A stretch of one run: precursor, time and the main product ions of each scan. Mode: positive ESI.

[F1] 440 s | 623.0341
{"mzs": [125.9949,204.9725,287.9483,289.9417,329.9625,331.9577,351.9616,352.9447,353.9514,354.9461,393.9734,413.9790,415.9780,455.9919,475.9876,477.9896,478.9796,540.0050,541.0097,558.0143,559.0184,623.0323], "intensities": [5,6,7,6,7,9,12,11,10,7,19,12,13,15,25,44,6,100,15,23,9,98]}

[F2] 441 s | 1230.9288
{"mzs": [146.9812,184.0749,577.5135,599.4858,697.4881,719.4770,723.4886,724.4801,725.5079,778.5386,779.4921,779.5562,780.5451,782.3583,782.4374,782.5652,783.5715,784.4817,784.5679,785.6041,808.5895,810.6246], "intensities": [6,11,4,4,4,3,14,8,5,4,3,4,6,3,8,100,49,5,16,5,4,5]}

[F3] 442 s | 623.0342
{"mzs": [125.9927,248.9821,269.9355,274.9264,289.9384,331.9553,351.9579,352.9478,353.9622,373.9576,391.9783,393.9686,413.9811,415.9767,455.9839,457.9853,475.9838,477.9891,540.0041,541.0133,558.0176,623.0305], "intensities": [6,6,6,7,7,16,13,6,6,7,6,26,15,14,15,7,19,40,100,9,41,75]}

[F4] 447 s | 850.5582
{"mzs": [146.9812,147.9884,184.0743,226.9441,577.5197,578.5243,599.4657,599.5024,600.4614,600.4991,601.5008,669.4468,723.4056,723.4888,724.4778,780.5351,782.4507,782.5477,783.5350,783.5784,784.5734,785.5809], "intensities": [41,4,100,4,26,4,12,19,4,19,5,6,5,21,13,4,6,38,17,16,10,6]}

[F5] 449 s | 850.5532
{"mzs": [139.1128,146.9803,164.9981,184.0726,185.0785,186.0802,214.1501,370.3120,577.5253,578.5273,599.4268,599.4970,600.5053,653.5644,723.4884,724.4130,724.5004,725.5004,782.4664,782.5688,783.5727,784.5505], "intensities": [5,40,10,100,8,7,7,5,22,9,6,29,6,5,31,6,15,5,9,44,33,7]}

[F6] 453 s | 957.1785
{"mzs": [146.9832,148.9794,149.0230,149.0559,150.0289,172.9588,184.0747,205.0883,245.0784,299.1249,300.1295,417.0250,418.0271,419.0243,420.0242,489.0847,490.0921,491.0819,492.0170,492.0787,493.0836,782.5556], "intensities": [3,3,100,3,10,5,5,19,17,13,3,27,7,15,3,52,15,36,3,6,5,3]}

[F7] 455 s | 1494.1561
{"mzs": [184.0157,184.0761,185.0714,732.5474,734.5642,735.4758,735.5760,756.5302,760.4382,760.4958,760.5859,761.5877,762.6048,774.6063,780.5328,782.5574,783.5609,788.6362,804.5637,810.4152,810.5984,1494.1532], "intensities": [4,100,7,10,43,7,7,7,5,8,39,18,13,4,5,14,11,4,8,4,7,34]}

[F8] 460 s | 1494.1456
{"mzs": [184.0730,185.0793,706.5399,732.5479,734.5748,735.5534,736.5837,760.5789,761.5103,761.5769,762.5516,762.6026,782.5745,783.5588,784.5738,804.5426,805.5604,810.6031,1492.0509,1492.1266,1492.2045,1494.1354], "intensities": [100,8,4,15,26,17,5,29,4,15,4,10,10,5,5,4,4,4,4,4,4,30]}

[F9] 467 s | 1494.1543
{"mzs": [184.0728,185.0689,732.4766,732.5586,733.5432,733.5684,734.5686,735.5653,736.5623,756.5543,757.5251,758.6019,760.4514,760.5878,761.5057,761.5926,762.5992,782.5523,783.5670,810.5984,1492.1571,1494.1567], "intensities": [100,3,5,22,7,7,33,18,3,4,3,4,6,37,5,15,7,9,4,5,18,23]}

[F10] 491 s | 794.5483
{"mzs": [146.9811,184.0736,185.0769,186.0816,597.4919,599.4987,605.5491,606.5512,611.4688,623.5084,655.5651,721.4839,723.4992,735.4520,736.4736,737.4730,751.5261,780.5533,781.5488,782.5659,790.6162,792.5650], "intensities": [15,100,10,3,4,4,3,4,4,2,4,5,3,5,2,4,2,11,6,10,4,3]}

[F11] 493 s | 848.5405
{"mzs": [146.9409,146.9823,164.9925,184.0705,465.2432,575.5065,577.5127,597.4091,597.4847,598.4929,599.4990,600.4812,663.5035,721.4782,722.4710,723.4866,724.4976,780.5436,781.5472,782.5712,783.5667,787.4957], "intensities": [8,100,7,49,7,14,12,7,39,11,24,11,19,34,12,32,8,61,22,48,22,11]}

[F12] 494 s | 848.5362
{"mzs": [146.9812,184.0733,575.4948,576.4976,577.5149,597.4471,597.4899,598.4843,599.4970,600.5046,663.4897,664.5004,721.4742,722.4615,723.4924,724.4883,780.5426,781.5706,782.5665,783.5901,787.4415,787.4840], "intensities": [100,47,15,9,13,18,26,16,21,9,10,9,52,15,29,16,62,22,60,18,10,12]}

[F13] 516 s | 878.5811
{"mzs": [146.9813,184.0695,305.9802,306.9725,605.5482,606.5662,624.5064,625.5259,627.5316,747.4708,748.4981,749.5154,750.5205,751.5292,752.5394,806.5671,807.5494,808.5920,809.5851,810.5902,811.5970,812.6179], "intensities": [100,16,28,11,14,9,15,13,10,13,10,12,12,34,13,9,14,26,9,26,19,12]}

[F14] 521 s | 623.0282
{"mzs": [254.9322,264.2671,331.9604,349.9581,351.9466,353.9528,354.9369,393.9705,413.9660,415.9659,416.9816,433.9836,455.9882,475.9845,477.9886,479.0002,494.0052,540.0065,541.0085,558.0170,559.0242,623.0312], "intensities": [7,8,17,8,15,8,10,31,16,14,8,8,30,30,61,11,7,100,18,29,8,80]}

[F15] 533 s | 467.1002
{"mzs": [135.0074,287.0961,465.2271,467.1004], "intensities": [5,4,4,100]}

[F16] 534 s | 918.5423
{"mzs": [146.9809,164.9885,184.0752,469.3071,577.5128,578.5249,598.4794,599.5048,600.5171,666.4948,721.5002,723.4874,724.4953,725.5021,725.5776,780.5377,781.5726,782.4576,782.5668,783.5053,783.5650,794.5806], "intensities": [88,13,13,10,13,10,12,41,10,10,12,40,20,12,14,21,10,10,100,22,36,14]}

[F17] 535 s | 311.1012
{"mzs": [239.0540,257.0758,259.0655,264.0460,265.0569,279.0729,280.0764,311.0981], "intensities": [3,2,5,8,3,100,14,21]}

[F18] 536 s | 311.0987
{"mzs": [239.0324,239.0645,257.0703,259.0709,264.0462,279.0729,280.0753,311.0999], "intensities": [2,2,2,4,8,100,20,19]}

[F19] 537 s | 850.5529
{"mzs": [146.9422,146.9819,164.9913,184.0752,467.2446,577.5200,578.5274,579.5198,599.5010,600.5035,601.5192,665.5152,669.4830,721.4250,721.4871,723.4921,724.4869,725.5134,780.5542,782.5682,783.5690,784.5711], "intensities": [4,100,5,11,5,16,12,5,37,14,5,5,4,4,5,49,20,8,7,88,46,8]}

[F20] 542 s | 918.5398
{"mzs": [146.9817,184.0730,577.5000,578.5240,599.4048,599.4979,600.3973,600.4989,601.5148,723.4925,724.4208,724.4931,725.5037,725.5520,780.5267,782.4341,782.5649,783.4525,783.5701,784.5257,784.5714,850.5380], "intensities": [55,7,12,7,6,30,5,17,5,49,6,20,6,5,7,11,100,7,42,5,8,5]}

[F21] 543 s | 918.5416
{"mzs": [146.9830,147.9890,164.9954,184.0764,577.5149,578.5159,599.4980,600.4709,600.5037,601.5067,721.4940,723.4890,724.4922,725.4507,725.5163,780.5488,782.3839,782.5637,783.4764,783.5699,784.5682,850.5588], "intensities": [97,7,7,5,20,11,46,11,16,9,6,43,23,6,6,14,8,100,9,56,22,5]}

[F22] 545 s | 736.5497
{"mzs": [184.0730,185.0736,454.2882,455.2926,736.5443], "intensities": [100,5,16,6,13]}

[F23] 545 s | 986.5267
{"mzs": [146.9820,164.9907,184.0780,577.5154,599.5096,600.4680,600.5232,723.4155,723.4905,724.4816,724.5057,725.4901,725.5602,757.5332,781.5958,782.5635,783.4402,783.5781,784.5762,785.5769,811.6237,850.5599], "intensities": [38,4,6,6,23,4,5,8,30,13,16,5,5,4,6,100,6,41,13,4,4,6]}

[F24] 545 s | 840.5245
{"mzs": [146.9826,184.0358,184.0731,185.0764,577.5079,578.5261,597.4949,599.4389,599.5006,600.5104,653.5478,654.4997,722.4787,723.4921,724.4951,778.5471,782.5637,783.4976,783.5428,783.5800,784.5718,832.5815], "intensities": [80,8,100,9,13,9,6,6,20,7,5,5,8,37,15,5,64,7,13,14,8,6]}

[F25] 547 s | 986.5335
{"mzs": [146.9821,421.2376,577.5104,578.5298,599.4929,600.5065,601.5169,723.3756,723.4923,724.4946,725.5104,780.5340,781.5446,782.3389,782.4149,782.5607,783.5666,784.5641,785.5666,796.5784,850.5327,851.5646], "intensities": [29,17,11,7,16,8,5,4,41,19,10,8,8,4,9,100,41,13,4,4,6,6]}

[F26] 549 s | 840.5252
{"mzs": [146.9807,147.9808,164.9927,184.0739,185.0740,207.9729,577.5181,578.4923,599.5034,600.4977,653.5427,654.5289,723.4851,724.5051,725.4992,778.5422,782.4606,782.5698,783.5746,784.5303,784.5894,836.6212], "intensities": [74,6,5,100,6,5,21,7,37,15,6,8,30,12,5,5,6,59,31,5,8,6]}

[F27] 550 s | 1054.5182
{"mzs": [146.9816,421.2234,494.2836,577.4770,577.5208,598.4551,599.4918,600.4963,723.4317,723.4908,724.5012,752.5159,775.5084,782.2711,782.5673,783.5706,784.5692,785.5502,794.5510,810.5966,832.5771,850.5651], "intensities": [12,9,5,6,4,6,11,5,6,19,12,5,8,7,100,46,9,4,6,6,5,7]}

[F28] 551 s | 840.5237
{"mzs": [146.9818,164.9970,184.0738,185.0747,577.5234,595.4781,599.5013,600.4901,600.5298,601.5209,653.5270,654.5386,723.3846,723.4907,724.4977,725.4844,778.5307,782.5692,783.4850,783.5716,784.5762,837.5915], "intensities": [75,6,100,12,16,6,31,12,6,6,7,6,6,32,17,6,5,60,7,25,12,5]}

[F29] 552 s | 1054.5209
{"mzs": [146.9812,421.2120,577.5369,599.5044,600.4858,600.5155,625.5261,723.4296,723.4838,724.4926,725.4480,725.5428,781.5576,782.4292,782.5627,783.4495,783.5762,784.4680,784.5607,785.5732,850.5543,851.5596], "intensities": [32,14,9,14,9,10,8,16,28,27,7,13,7,16,100,8,65,8,27,10,10,9]}

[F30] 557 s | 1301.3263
{"mzs": [146.9821,299.0685,300.0752,355.0751,356.0755,357.0480,357.0780,373.0896,430.0990,431.0911,432.0732,445.1341,756.5733,782.5647,783.5700,784.5777,796.5623,810.6072,832.6096,1299.1306,1299.3184,1301.3259], "intensities": [14,10,7,17,8,8,12,15,11,8,8,8,8,57,24,9,8,16,8,7,59,100]}

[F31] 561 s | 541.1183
{"mzs": [167.0563,239.0985,264.2692,300.0624,301.0566,541.1185], "intensities": [1,1,2,1,2,100]}

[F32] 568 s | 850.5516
{"mzs": [146.9811,164.9931,504.3431,577.5148,578.5248,595.4728,596.4468,599.4964,600.3552,600.4482,600.4991,601.4976,723.4960,724.3673,724.4872,725.5032,779.5399,780.5327,782.5682,783.5623,784.5718,785.5919], "intensities": [66,4,2,21,7,2,2,31,2,5,14,4,40,2,20,5,3,4,100,34,13,3]}

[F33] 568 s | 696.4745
{"mzs": [146.9825,158.9556,178.1683,179.1277,226.9488,421.2244,560.5041,561.3985,561.4975,562.5082,563.5009], "intensities": [4,5,4,5,6,5,100,8,52,21,4]}

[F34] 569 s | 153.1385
{"mzs": [96.0820,111.0886,125.1042,153.1376], "intensities": [6,5,11,100]}

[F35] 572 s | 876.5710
{"mzs": [146.9810,147.9903,158.9640,226.9491,603.5245,604.5468,623.4960,625.5125,626.5156,627.5270,749.4995,750.4982,751.4670,751.5153,752.4803,752.5451,808.4636,808.5684,809.5808,810.5084,810.5949,811.6268], "intensities": [100,11,11,14,18,9,9,33,11,19,32,20,9,17,9,10,10,44,38,11,36,13]}

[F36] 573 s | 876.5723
{"mzs": [146.9828,226.9497,305.9884,578.5095,603.5246,605.5280,625.4850,625.5212,626.5274,627.5272,749.4542,749.5291,750.5179,751.5381,782.5636,806.4874,807.6131,808.5826,809.6016,810.5291,810.5886,811.5891], "intensities": [100,10,8,9,15,8,15,19,10,19,12,20,14,20,10,8,9,54,32,11,33,10]}

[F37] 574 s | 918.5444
{"mzs": [146.9356,146.9826,164.9909,265.2573,577.4639,577.5171,578.5182,599.5026,600.5032,723.3806,723.4897,724.5046,725.5618,778.5615,779.5372,782.4057,782.5672,783.5614,784.5690,785.5424,802.5092,850.5602], "intensities": [7,67,4,7,6,15,9,35,19,6,52,15,4,5,6,5,100,56,12,4,4,7]}

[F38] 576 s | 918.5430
{"mzs": [146.9819,158.9542,164.9911,265.2597,577.5037,578.5280,599.4253,599.5013,600.5013,601.5079,719.4736,723.4121,723.5002,724.5082,725.4968,778.5414,779.5425,780.5433,782.4192,782.5714,783.5779,784.5741], "intensities": [60,4,5,6,10,10,7,26,15,5,8,8,55,19,4,7,5,4,6,100,37,10]}

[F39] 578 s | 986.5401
{"mzs": [146.9819,158.9640,421.2376,577.5090,578.5024,595.4830,596.4841,599.4266,599.4921,600.5078,723.4247,723.4926,724.5092,778.5144,778.5624,779.5401,780.5327,782.4572,782.5683,783.5607,784.5712,850.5703], "intensities": [38,5,6,5,6,6,5,5,11,7,8,25,20,6,5,10,6,8,100,46,10,8]}

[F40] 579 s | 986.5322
{"mzs": [146.9824,158.9630,226.9455,421.2284,422.2320,577.5080,599.4947,600.5019,723.4855,724.5098,778.5485,779.5139,782.3628,782.4234,782.5661,783.4545,783.5593,784.4860,784.5654,808.6019,850.5125,850.5726], "intensities": [46,8,5,16,6,10,18,12,33,12,5,5,7,9,100,8,44,6,13,6,5,6]}

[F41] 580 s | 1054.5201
{"mzs": [146.9819,226.9490,270.9770,421.2304,577.5144,595.4710,599.4917,600.4622,723.3195,723.4836,724.5040,725.5043,778.5303,779.5406,780.5532,782.4453,782.5659,783.4406,783.5681,784.5684,850.5201,851.5449], "intensities": [30,7,5,5,8,7,21,6,5,29,21,5,10,8,7,11,100,5,72,27,10,5]}

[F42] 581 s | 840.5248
{"mzs": [146.9811,147.0107,147.9860,184.0714,216.9143,226.9491,577.4846,577.5273,599.4973,600.4743,600.5073,601.5099,719.4504,723.4902,724.4366,724.4905,778.5092,782.4589,782.5582,783.4887,783.5584,784.5806], "intensities": [100,7,9,81,12,28,11,14,23,7,22,14,8,47,10,18,10,10,79,11,39,11]}

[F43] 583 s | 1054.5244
{"mzs": [146.9832,226.9371,270.9619,354.9012,577.5169,599.5008,600.4890,723.4867,724.5072,725.5198,778.4794,778.5458,780.5624,782.5628,783.5692,784.5778,802.5639,803.5292,808.5523,810.5889,832.5447,850.5495], "intensities": [33,4,8,3,4,12,5,17,10,6,6,7,7,100,46,15,4,5,4,3,5,4]}

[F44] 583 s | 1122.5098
{"mzs": [146.9834,184.0735,200.9581,599.5104,723.5004,724.4532,724.4891,725.5300,750.5193,778.4750,778.5299,779.4818,780.5447,782.5572,783.5675,784.5782,797.5928,802.5536,808.5969,810.6214,850.5493,851.5507], "intensities": [17,7,5,19,19,5,6,10,8,5,6,9,5,100,62,12,6,7,10,6,14,11]}

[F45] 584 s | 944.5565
{"mzs": [146.9826,226.9553,421.2208,603.5172,625.5168,626.5215,627.5286,723.4962,749.4059,749.5036,750.5201,752.5080,782.5397,782.5817,783.5562,806.5410,808.4744,808.5635,809.5886,810.5737,810.5955,811.6011], "intensities": [100,51,11,12,29,13,15,12,12,17,13,12,22,16,11,10,10,39,26,19,19,11]}

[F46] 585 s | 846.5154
{"mzs": [146.9819,164.9973,184.0735,216.9219,577.5197,595.4745,596.4280,599.5010,600.5136,719.4675,720.4711,721.4747,723.3890,723.4930,724.4552,724.4993,778.5508,779.5318,780.5547,782.4297,782.5666,783.5659], "intensities": [95,6,11,6,30,17,7,43,9,19,11,8,8,50,6,12,19,11,8,6,100,14]}

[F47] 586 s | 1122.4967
{"mzs": [146.9854,184.0774,216.9214,226.9478,577.5069,599.4908,723.4879,724.5011,726.5912,778.4661,778.5259,779.5587,780.5527,782.4620,782.5674,783.4622,783.5710,784.5688,808.5731,832.5734,850.5422,851.5660], "intensities": [20,8,6,5,5,9,27,7,5,7,6,6,6,18,100,10,55,16,7,6,14,10]}

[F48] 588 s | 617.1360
{"mzs": [216.9211,241.0968,268.9800,357.0593,359.0629,420.9964,615.0236,615.1364,617.1346], "intensities": [3,3,2,4,3,2,5,100,37]}

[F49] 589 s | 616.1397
{"mzs": [167.0548,169.0549,221.0906,226.9525,239.0962,240.0986,241.0899,242.0892,285.0136,286.0097,287.0056,299.0566,300.0675,301.0631,302.0502,303.0479,356.0646,357.0673,358.0710,359.0643,421.9884,616.1384], "intensities": [6,7,5,5,8,8,12,7,5,8,11,8,6,14,8,6,8,17,12,5,7,100]}

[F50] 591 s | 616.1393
{"mzs": [135.0091,169.0526,226.0416,226.9450,239.0905,240.0991,241.0841,285.0103,286.0084,287.0056,288.0102,299.0620,300.0658,301.0587,303.0349,355.0750,356.0742,357.0609,358.0678,421.2197,421.9992,616.1379], "intensities": [12,7,9,8,26,17,16,8,8,21,11,10,11,13,8,8,12,16,15,8,15,100]}

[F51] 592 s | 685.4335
{"mzs": [685.4345], "intensities": [100]}

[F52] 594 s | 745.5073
{"mzs": [121.1024,135.0045,146.9763,184.0727,216.9225,219.2075,226.9431,239.2469,270.9455,270.9786,409.1005,421.2244,460.2853,461.2894,496.2981,605.5317,605.5756,606.5381,685.4241,686.4554,742.4636,742.5020], "intensities": [5,6,5,100,5,4,6,4,7,16,4,7,10,8,4,8,4,7,11,9,5,5]}

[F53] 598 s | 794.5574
{"mzs": [100.1140,101.1163,146.9808,158.9612,184.0742,226.9494,265.2448,467.2305,577.5075,589.5262,591.5367,599.5074,611.5117,613.5150,619.4721,723.5037,725.5325,735.5156,737.5102,749.5312,782.5693,792.5155], "intensities": [52,7,100,23,48,27,7,8,11,8,16,12,9,28,8,9,8,10,19,7,11,8]}

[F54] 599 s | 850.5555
{"mzs": [146.9819,147.9883,164.9931,216.9268,226.9526,467.2534,577.5192,578.5026,597.4802,599.5024,600.5044,601.5012,723.4927,724.3092,724.3831,724.4906,725.4834,778.5273,780.5419,782.5673,783.5710,784.5768], "intensities": [72,4,5,5,4,9,20,7,4,42,19,4,53,4,5,26,4,4,3,100,47,12]}

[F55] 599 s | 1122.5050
{"mzs": [184.0681,599.4615,599.5117,600.4920,719.4594,723.5027,753.5349,754.5316,778.4849,779.5641,780.5478,782.5666,783.4683,783.5708,784.5732,802.5347,808.5712,810.5875,832.5458,850.4653,850.5370,851.5689], "intensities": [9,14,14,7,7,22,10,7,12,8,9,100,9,67,23,9,13,13,7,7,12,15]}

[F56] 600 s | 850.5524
{"mzs": [146.9811,164.9929,216.9176,226.9588,467.2544,577.5223,578.5291,599.4991,600.4205,600.5042,601.5065,723.4901,724.4935,725.4808,779.5265,780.5402,782.3920,782.5679,783.5697,784.4842,784.5756,785.5809], "intensities": [82,8,5,4,4,18,6,44,5,18,9,49,17,4,4,5,6,100,55,4,11,4]}

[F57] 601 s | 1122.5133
{"mzs": [146.9850,184.0713,226.9501,599.5228,600.5063,723.4817,724.4869,725.5095,749.5155,778.4769,778.5393,780.5061,780.5679,782.4329,782.5750,783.4813,783.5690,784.5327,785.5800,808.5746,850.5635,851.5195], "intensities": [5,5,8,10,6,10,7,9,5,6,7,6,7,7,100,7,42,10,6,14,9,7]}

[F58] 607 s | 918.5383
{"mzs": [146.9816,164.9989,478.3203,577.5132,578.5250,599.4346,599.4998,600.4996,601.5040,721.4810,723.4988,724.4925,725.4973,778.5588,779.5479,780.5524,782.5601,783.4661,783.5639,784.5075,784.5660,785.5725], "intensities": [54,6,5,17,8,7,41,19,4,5,47,23,9,4,5,5,100,10,53,8,15,5]}

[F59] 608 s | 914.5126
{"mzs": [146.9807,216.9110,226.9585,241.0406,270.9785,577.5150,595.4252,595.4659,597.4745,599.4413,599.5003,600.5023,719.4515,723.4856,724.3536,724.4924,778.5381,779.5281,781.5812,782.4204,782.5645,783.5639], "intensities": [35,5,7,6,6,19,9,8,5,10,42,9,12,28,5,18,25,16,6,7,100,32]}

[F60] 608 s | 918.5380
{"mzs": [146.9836,164.9917,226.9427,526.3179,577.5219,578.5233,595.4669,599.4968,600.5010,601.4965,719.4225,720.4681,723.4902,724.4912,725.4890,778.5121,779.5244,780.4962,780.5421,782.5640,783.5594,784.5664], "intensities": [85,8,5,4,13,6,4,49,13,3,5,4,49,23,6,5,5,5,7,100,48,16]}

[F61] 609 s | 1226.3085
{"mzs": [167.0569,297.0774,299.0655,300.0662,352.8860,355.0032,355.0571,356.0551,357.0542,371.1034,374.0817,429.0757,430.0873,725.5720,778.5196,780.5337,782.5682,783.5614,784.5275,808.5844,850.5709,1226.2927], "intensities": [8,8,17,7,7,7,7,9,8,14,7,10,9,7,7,7,33,23,10,21,10,100]}

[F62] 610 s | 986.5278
{"mzs": [146.9600,146.9825,226.9523,577.4989,578.5306,599.4985,600.5070,601.5052,723.3951,723.4940,724.4200,724.4951,778.5115,779.4969,779.5379,780.5640,782.4071,782.5666,783.5726,784.5753,850.5593,851.5658], "intensities": [9,22,7,6,4,26,9,5,6,27,8,16,10,4,7,5,6,100,42,8,6,5]}

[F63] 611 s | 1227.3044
{"mzs": [226.9570,355.0621,355.0897,356.0658,357.0464,371.0872,372.0905,373.0814,374.0428,447.1109,752.4922,778.5361,782.3774,782.5650,783.5261,783.5775,808.5834,810.5938,835.5894,1225.1584,1225.3091,1227.3037], "intensities": [4,7,6,6,4,5,4,5,4,6,5,9,4,18,9,19,5,5,4,11,79,100]}

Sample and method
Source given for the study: animalia
Acquired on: maXis
Preparation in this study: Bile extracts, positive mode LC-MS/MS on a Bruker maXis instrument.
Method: positive mode LC-MS/MS, maXis
Material: bile
Study: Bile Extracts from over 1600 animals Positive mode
